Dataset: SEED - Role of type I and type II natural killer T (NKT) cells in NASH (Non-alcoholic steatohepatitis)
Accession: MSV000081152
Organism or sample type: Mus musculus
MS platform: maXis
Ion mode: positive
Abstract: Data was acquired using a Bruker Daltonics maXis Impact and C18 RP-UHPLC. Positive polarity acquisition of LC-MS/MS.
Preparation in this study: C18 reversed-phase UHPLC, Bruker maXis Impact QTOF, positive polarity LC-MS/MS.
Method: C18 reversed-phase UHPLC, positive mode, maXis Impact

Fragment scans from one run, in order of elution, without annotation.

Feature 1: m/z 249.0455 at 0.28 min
[101.008 40] [111.004 13]
[113.007 14] [119.019 29]
[129.003 100] [130.005 12]
[131.002 11] [143.019 86]
[145.019 12] [147.014 73]
[155.019 16] [159.013 12]
[161.030 30] [173.030 12]

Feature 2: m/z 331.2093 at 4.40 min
[120.081 4] [131.085 4]
[145.065 3] [199.109 3]
[267.099 4] [283.103 3]
[329.197 11] [331.210 100]

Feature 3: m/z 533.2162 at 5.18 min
[142.939 100] [161.132 8]
[413.271 11] [414.273 6]
[415.255 6] [417.241 25]
[429.224 6] [435.248 11]
[447.245 10] [465.252 13]
[483.260 8] [530.349 43]
[531.359 15] [533.214 24]

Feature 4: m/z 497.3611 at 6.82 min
[133.099 4] [159.118 5]
[161.133 6] [184.073 6]
[191.179 5] [215.182 4]
[439.355 4] [495.310 45]
[497.363 100]

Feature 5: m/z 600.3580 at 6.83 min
[541.316 2] [547.292 2]
[557.277 2] [559.334 25]
[560.338 6] [561.300 3]
[575.292 9] [576.294 4]
[577.345 100] [578.344 39]
[579.350 10] [595.296 3]
[595.351 20] [596.358 10]

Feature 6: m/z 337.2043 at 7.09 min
[308.908 6] [319.195 39]
[320.198 6] [335.185 9]
[337.206 100]

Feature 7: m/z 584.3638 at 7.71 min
[513.289 3] [531.299 3]
[532.299 2] [543.337 19]
[544.344 5] [559.290 3]
[561.347 100] [562.350 34]
[563.348 7] [579.358 17]
[580.359 5] [581.354 3]

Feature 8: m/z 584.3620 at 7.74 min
[513.285 3] [531.300 2]
[543.335 18] [544.338 5]
[545.360 2] [559.282 3]
[561.348 100] [562.352 38]
[563.352 7] [579.355 11]
[580.360 5]

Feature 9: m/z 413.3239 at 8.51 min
[107.088 9] [119.084 7]
[123.119 6] [133.101 10]
[135.119 10] [161.133 11]
[175.147 5] [203.177 8]
[215.177 7] [300.883 6]
[413.324 100]

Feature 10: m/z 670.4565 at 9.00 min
[311.298 4] [670.458 100]

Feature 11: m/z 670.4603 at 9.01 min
[667.407 4] [670.458 100]

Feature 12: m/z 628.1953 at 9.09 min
[223.063 54] [224.064 12]
[225.043 20] [266.999 15]
[281.051 26] [285.009 30]
[299.061 43] [300.061 12]
[341.017 11] [355.070 100]
[356.070 36] [357.068 23]
[359.028 20] [371.103 30]

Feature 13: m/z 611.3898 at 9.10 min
[87.043 9] [223.057 4]
[224.063 3] [267.000 4]
[281.051 3] [285.007 6]
[299.062 5] [355.065 16]
[356.073 4] [371.102 4]
[588.387 6] [611.391 100]

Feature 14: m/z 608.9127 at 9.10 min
[87.044 87] [203.129 33]
[223.061 41] [267.005 37]
[285.008 35] [355.066 100]
[356.072 25] [359.035 26]
[371.100 25] [429.092 28]
[588.381 36] [588.895 42]
[607.295 79] [607.373 30]

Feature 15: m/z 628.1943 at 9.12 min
[223.064 59] [224.064 12]
[225.044 25] [266.999 15]
[281.051 20] [285.010 33]
[299.061 41] [300.063 13]
[341.020 10] [355.070 100]
[356.069 34] [357.068 17]
[359.029 16] [371.101 22]

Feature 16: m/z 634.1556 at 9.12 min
[223.063 26] [224.066 40]
[225.058 30] [288.012 15]
[299.065 16] [300.058 17]
[301.060 22] [355.071 16]
[356.070 28] [357.068 62]
[358.066 36] [374.097 15]
[631.439 26] [634.153 100]

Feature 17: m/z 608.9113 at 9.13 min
[87.044 51] [203.128 33]
[223.067 44] [355.069 100]
[356.064 36] [605.466 63]
[606.476 63] [607.292 73]
[607.378 33]

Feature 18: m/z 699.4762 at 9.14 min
[87.044 3] [117.091 5]
[175.131 8] [311.296 3]
[355.075 3] [699.478 100]

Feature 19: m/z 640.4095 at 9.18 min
[87.044 13] [203.127 3]
[341.200 3] [591.363 3]
[617.404 5] [617.902 4]
[637.440 3] [640.410 100]

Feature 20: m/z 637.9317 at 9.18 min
[87.044 100] [226.951 39]
[617.917 21] [634.149 19]
[635.152 86] [636.144 24]

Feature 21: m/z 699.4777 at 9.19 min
[117.092 11] [175.136 5]
[699.477 100]

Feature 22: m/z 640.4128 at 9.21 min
[87.045 16] [203.131 4]
[283.265 5] [417.245 4]
[617.409 8] [640.409 100]

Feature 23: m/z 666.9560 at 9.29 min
[87.044 100] [646.432 37]
[646.932 39] [663.450 32]

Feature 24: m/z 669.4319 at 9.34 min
[87.044 16] [226.950 3]
[417.242 3] [646.432 9]
[669.430 100]

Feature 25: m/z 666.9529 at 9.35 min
[87.045 100] [203.127 21]
[346.783 22] [646.429 26]
[665.430 28]

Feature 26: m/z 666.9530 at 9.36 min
[87.045 100] [203.124 15]
[226.952 16] [534.336 13]
[663.423 22]

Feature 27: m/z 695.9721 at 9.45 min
[87.044 100] [203.125 27]
[226.949 28] [675.454 32]
[675.955 25]

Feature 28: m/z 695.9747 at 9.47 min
[87.044 100] [145.088 19]
[675.453 20] [675.959 24]
[676.445 20]

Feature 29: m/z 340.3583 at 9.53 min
[88.076 10] [340.357 100]

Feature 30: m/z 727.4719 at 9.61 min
[87.045 15] [200.122 4]
[203.126 6] [258.165 4]
[320.858 4] [704.468 5]
[725.813 4] [727.469 100]

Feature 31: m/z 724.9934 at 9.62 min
[87.045 100] [117.090 15]
[175.134 18] [200.121 19]
[203.127 22] [261.171 13]

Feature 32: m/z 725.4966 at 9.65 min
[87.044 100] [117.091 29]
[203.130 31] [252.875 32]
[533.320 34] [707.457 31]

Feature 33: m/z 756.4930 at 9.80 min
[87.045 31] [203.125 4]
[341.192 4] [417.242 4]
[756.494 100]

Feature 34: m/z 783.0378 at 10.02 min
[87.045 100] [175.136 20]
[200.125 26] [203.127 27]
[216.930 27] [255.163 19]
[533.323 20] [781.184 72]

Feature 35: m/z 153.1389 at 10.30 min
[96.082 11] [98.083 6]
[137.100 5] [153.139 100]
